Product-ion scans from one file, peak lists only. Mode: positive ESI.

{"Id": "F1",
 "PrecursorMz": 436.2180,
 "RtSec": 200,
 "peak_list": {"436.2179": 100}}

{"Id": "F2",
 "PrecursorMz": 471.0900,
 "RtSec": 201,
 "peak_list": {"471.0899": 100}}

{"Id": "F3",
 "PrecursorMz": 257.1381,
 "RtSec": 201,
 "peak_list": {"257.1382": 100}}

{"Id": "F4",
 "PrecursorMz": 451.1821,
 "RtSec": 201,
 "peak_list": {"451.1818": 100}}

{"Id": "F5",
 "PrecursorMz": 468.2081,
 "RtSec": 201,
 "peak_list": {"468.2081": 100}}

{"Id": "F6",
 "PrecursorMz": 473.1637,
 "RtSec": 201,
 "peak_list": {"473.1635": 100}}

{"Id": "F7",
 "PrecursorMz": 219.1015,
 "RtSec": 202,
 "peak_list": {"217.1070": 16, "219.1014": 100}}

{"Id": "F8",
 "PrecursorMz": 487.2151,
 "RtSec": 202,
 "peak_list": {"487.2148": 100}}

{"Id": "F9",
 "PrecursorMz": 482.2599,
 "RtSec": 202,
 "peak_list": {"482.2600": 100}}

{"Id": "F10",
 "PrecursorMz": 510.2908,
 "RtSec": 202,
 "peak_list": {"510.2907": 100}}

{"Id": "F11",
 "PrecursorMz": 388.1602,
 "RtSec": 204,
 "peak_list": {"385.1652": 2, "388.1601": 100}}

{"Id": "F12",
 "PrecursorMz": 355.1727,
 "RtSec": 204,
 "peak_list": {"355.1728": 100}}

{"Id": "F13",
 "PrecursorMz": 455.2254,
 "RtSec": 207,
 "peak_list": {"455.2253": 100}}

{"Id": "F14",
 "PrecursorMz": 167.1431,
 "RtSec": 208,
 "peak_list": {"167.1431": 100}}

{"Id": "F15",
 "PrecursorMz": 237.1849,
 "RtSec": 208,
 "peak_list": {"237.1848": 100}}

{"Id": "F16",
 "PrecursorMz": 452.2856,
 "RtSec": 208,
 "peak_list": {"452.2856": 100}}

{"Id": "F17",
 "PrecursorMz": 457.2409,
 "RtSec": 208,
 "peak_list": {"457.2408": 100}}

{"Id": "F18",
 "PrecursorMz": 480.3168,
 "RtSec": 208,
 "peak_list": {"480.3167": 100}}

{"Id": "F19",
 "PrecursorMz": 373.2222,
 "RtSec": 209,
 "peak_list": {"373.2221": 100}}

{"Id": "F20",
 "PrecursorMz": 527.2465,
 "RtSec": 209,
 "peak_list": {"527.2463": 100}}

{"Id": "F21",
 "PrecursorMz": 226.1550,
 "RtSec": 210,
 "peak_list": {"225.1484": 1, "226.1550": 100}}

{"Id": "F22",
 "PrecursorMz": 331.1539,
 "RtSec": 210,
 "peak_list": {"327.1592": 2, "331.1538": 100}}

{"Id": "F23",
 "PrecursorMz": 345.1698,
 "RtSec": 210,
 "peak_list": {"345.1697": 100}}

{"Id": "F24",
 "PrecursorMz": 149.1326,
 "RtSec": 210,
 "peak_list": {"149.1326": 100}}

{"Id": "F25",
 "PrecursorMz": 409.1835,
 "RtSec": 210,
 "peak_list": {"247.1308": 2, "409.1833": 100}}

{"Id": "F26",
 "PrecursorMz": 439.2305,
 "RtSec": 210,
 "peak_list": {"439.2304": 100}}

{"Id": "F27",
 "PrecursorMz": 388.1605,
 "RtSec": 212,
 "peak_list": {"388.1605": 100}}

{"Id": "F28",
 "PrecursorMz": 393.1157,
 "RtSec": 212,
 "peak_list": {"393.1156": 100}}

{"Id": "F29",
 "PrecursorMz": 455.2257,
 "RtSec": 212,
 "peak_list": {"455.2256": 100}}

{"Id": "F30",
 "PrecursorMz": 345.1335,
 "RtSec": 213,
 "peak_list": {"345.1335": 100}}

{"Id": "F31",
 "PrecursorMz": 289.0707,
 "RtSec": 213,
 "peak_list": {"289.0707": 100}}

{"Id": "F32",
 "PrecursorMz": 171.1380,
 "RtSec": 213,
 "peak_list": {"171.1381": 100}}

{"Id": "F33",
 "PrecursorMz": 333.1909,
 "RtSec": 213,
 "peak_list": {"333.1909": 100}}

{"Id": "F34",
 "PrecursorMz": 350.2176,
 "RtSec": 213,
 "peak_list": {"350.2178": 100}}

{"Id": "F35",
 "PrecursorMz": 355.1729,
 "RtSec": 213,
 "peak_list": {"355.1729": 100}}

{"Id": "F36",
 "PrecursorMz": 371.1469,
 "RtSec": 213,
 "peak_list": {"371.1469": 100}}

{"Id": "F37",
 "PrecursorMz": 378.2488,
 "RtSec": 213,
 "peak_list": {"378.2488": 100}}

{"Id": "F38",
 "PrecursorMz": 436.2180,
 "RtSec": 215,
 "peak_list": {"436.2180": 100}}

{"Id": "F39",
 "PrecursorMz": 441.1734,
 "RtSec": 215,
 "peak_list": {"441.1733": 100}}

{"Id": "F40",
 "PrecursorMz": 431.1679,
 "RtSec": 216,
 "peak_list": {"430.1711": 2, "431.1678": 100}}

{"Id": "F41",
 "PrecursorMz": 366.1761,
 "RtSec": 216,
 "peak_list": {"366.1761": 100}}

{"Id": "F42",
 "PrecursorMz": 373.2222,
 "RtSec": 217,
 "peak_list": {"373.2221": 100}}

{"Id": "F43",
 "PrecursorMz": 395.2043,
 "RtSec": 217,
 "peak_list": {"394.2076": 3, "395.2041": 100}}

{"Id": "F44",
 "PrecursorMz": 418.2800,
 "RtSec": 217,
 "peak_list": {"418.2799": 100}}

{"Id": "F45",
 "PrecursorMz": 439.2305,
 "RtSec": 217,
 "peak_list": {"439.2305": 100}}

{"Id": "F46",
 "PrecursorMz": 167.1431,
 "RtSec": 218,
 "peak_list": {"167.1431": 100}}

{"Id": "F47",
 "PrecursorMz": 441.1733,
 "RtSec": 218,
 "peak_list": {"441.1733": 100}}

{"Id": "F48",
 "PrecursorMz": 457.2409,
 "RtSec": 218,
 "peak_list": {"457.2409": 100}}

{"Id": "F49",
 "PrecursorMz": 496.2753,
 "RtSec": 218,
 "peak_list": {"496.2753": 100}}

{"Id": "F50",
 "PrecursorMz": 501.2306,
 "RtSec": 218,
 "peak_list": {"501.2306": 100}}

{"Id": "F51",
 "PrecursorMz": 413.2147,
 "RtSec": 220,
 "peak_list": {"413.2146": 100}}

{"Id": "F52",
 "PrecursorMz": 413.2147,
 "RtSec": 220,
 "peak_list": {"226.0093": 1, "383.2045": 14, "413.2144": 100}}

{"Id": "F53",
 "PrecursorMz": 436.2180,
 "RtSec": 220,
 "peak_list": {"436.2178": 100}}

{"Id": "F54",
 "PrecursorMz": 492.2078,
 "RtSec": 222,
 "peak_list": {"492.2075": 100}}

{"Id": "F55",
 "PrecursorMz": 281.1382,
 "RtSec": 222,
 "peak_list": {"281.1382": 100}}

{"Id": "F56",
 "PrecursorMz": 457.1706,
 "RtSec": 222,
 "peak_list": {"457.1705": 100}}

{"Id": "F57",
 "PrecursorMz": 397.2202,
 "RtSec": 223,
 "peak_list": {"397.2201": 100}}

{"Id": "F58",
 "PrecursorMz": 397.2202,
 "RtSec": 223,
 "peak_list": {"105.0703": 3, "114.9484": 2, "121.0652": 3, "133.0650": 4, "147.0809": 4, "265.1202": 2, "315.1583": 3, "364.7417": 2, "397.2196": 100}}

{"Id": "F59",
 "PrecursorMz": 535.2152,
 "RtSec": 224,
 "peak_list": {"535.2150": 100}}

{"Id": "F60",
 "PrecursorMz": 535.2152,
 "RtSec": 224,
 "peak_list": {"69.0347": 3, "199.7754": 4, "287.0558": 5, "535.2154": 100}}

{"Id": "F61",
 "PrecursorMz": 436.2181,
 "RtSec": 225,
 "peak_list": {"436.2182": 100}}

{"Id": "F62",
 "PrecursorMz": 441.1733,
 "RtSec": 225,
 "peak_list": {"441.1732": 100}}

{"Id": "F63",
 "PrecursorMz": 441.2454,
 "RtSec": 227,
 "peak_list": {"441.2458": 100}}

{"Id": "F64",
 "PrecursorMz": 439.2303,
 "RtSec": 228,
 "peak_list": {"439.2304": 100}}

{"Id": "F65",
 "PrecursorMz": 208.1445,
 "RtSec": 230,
 "peak_list": {"208.1445": 100}}

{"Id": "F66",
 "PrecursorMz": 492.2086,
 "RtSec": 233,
 "peak_list": {"492.2083": 100}}

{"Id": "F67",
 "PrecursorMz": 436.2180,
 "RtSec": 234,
 "peak_list": {"436.2179": 100}}

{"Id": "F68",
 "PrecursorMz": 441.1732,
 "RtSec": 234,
 "peak_list": {"441.1730": 100}}

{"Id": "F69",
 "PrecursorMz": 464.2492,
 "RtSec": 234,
 "peak_list": {"464.2490": 100}}

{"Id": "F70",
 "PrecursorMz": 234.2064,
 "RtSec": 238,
 "peak_list": {"234.2064": 100}}

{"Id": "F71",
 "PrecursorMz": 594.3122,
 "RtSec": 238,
 "peak_list": {"594.3124": 100}}

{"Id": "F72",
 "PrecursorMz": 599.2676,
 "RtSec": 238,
 "peak_list": {"599.2678": 100}}

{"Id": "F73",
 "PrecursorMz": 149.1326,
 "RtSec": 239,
 "peak_list": {"149.1326": 100}}

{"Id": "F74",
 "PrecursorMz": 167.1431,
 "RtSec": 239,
 "peak_list": {"167.1431": 100}}

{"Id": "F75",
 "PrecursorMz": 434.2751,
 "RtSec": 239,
 "peak_list": {"434.2751": 100}}

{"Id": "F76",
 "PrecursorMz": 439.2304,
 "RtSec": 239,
 "peak_list": {"439.2304": 100}}

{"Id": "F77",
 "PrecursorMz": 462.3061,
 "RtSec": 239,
 "peak_list": {"462.3061": 100}}

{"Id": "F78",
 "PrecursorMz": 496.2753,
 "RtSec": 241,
 "peak_list": {"496.2755": 100}}

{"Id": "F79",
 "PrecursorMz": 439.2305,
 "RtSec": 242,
 "peak_list": {"439.2305": 100}}

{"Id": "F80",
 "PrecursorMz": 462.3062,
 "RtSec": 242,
 "peak_list": {"462.3062": 100}}

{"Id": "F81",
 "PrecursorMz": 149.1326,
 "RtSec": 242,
 "peak_list": {"149.1326": 100}}

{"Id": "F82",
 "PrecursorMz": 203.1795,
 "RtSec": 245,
 "peak_list": {"203.1795": 100}}

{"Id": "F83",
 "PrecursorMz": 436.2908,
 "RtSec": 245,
 "peak_list": {"436.2908": 100}}

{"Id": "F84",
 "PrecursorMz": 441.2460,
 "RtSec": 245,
 "peak_list": {"441.2460": 100}}

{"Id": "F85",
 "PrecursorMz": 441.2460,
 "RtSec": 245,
 "peak_list": {"96.8369": 1, "441.2459": 100}}

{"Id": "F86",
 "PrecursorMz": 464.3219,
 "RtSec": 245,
 "peak_list": {"464.3219": 100}}

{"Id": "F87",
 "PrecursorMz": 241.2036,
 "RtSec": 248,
 "peak_list": {"239.2007": 3, "241.2036": 100}}

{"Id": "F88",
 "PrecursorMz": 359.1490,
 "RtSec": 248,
 "peak_list": {"359.1489": 100}}

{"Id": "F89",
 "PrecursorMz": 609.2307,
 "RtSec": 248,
 "peak_list": {"609.2307": 100}}

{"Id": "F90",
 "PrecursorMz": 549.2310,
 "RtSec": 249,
 "peak_list": {"549.2309": 100}}

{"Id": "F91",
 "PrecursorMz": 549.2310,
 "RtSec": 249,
 "peak_list": {"54.4551": 3, "55.1313": 3, "61.0230": 4, "61.0259": 6, "78.4065": 3, "96.8387": 6, "101.5596": 3, "112.3443": 3, "278.5812": 3, "549.2309": 100}}

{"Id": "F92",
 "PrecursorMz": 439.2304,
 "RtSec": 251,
 "peak_list": {"439.2305": 100}}

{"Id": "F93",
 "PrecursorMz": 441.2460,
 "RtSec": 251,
 "peak_list": {"441.2461": 100}}

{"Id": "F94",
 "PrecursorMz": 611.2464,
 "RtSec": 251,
 "peak_list": {"611.2465": 100}}

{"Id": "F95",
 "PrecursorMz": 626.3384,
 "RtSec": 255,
 "peak_list": {"626.3384": 100}}

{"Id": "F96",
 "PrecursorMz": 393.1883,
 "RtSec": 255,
 "peak_list": {"393.1883": 100}}

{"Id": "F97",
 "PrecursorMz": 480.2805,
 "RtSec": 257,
 "peak_list": {"480.2806": 100}}

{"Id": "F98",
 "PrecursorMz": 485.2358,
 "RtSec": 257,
 "peak_list": {"485.2359": 100}}

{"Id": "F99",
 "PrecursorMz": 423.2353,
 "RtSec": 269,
 "peak_list": {"423.2352": 100}}

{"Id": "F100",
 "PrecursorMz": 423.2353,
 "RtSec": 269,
 "peak_list": {"74.1211": 3, "96.8332": 3, "96.8384": 2, "201.0367": 6, "203.0526": 31, "423.2352": 100}}
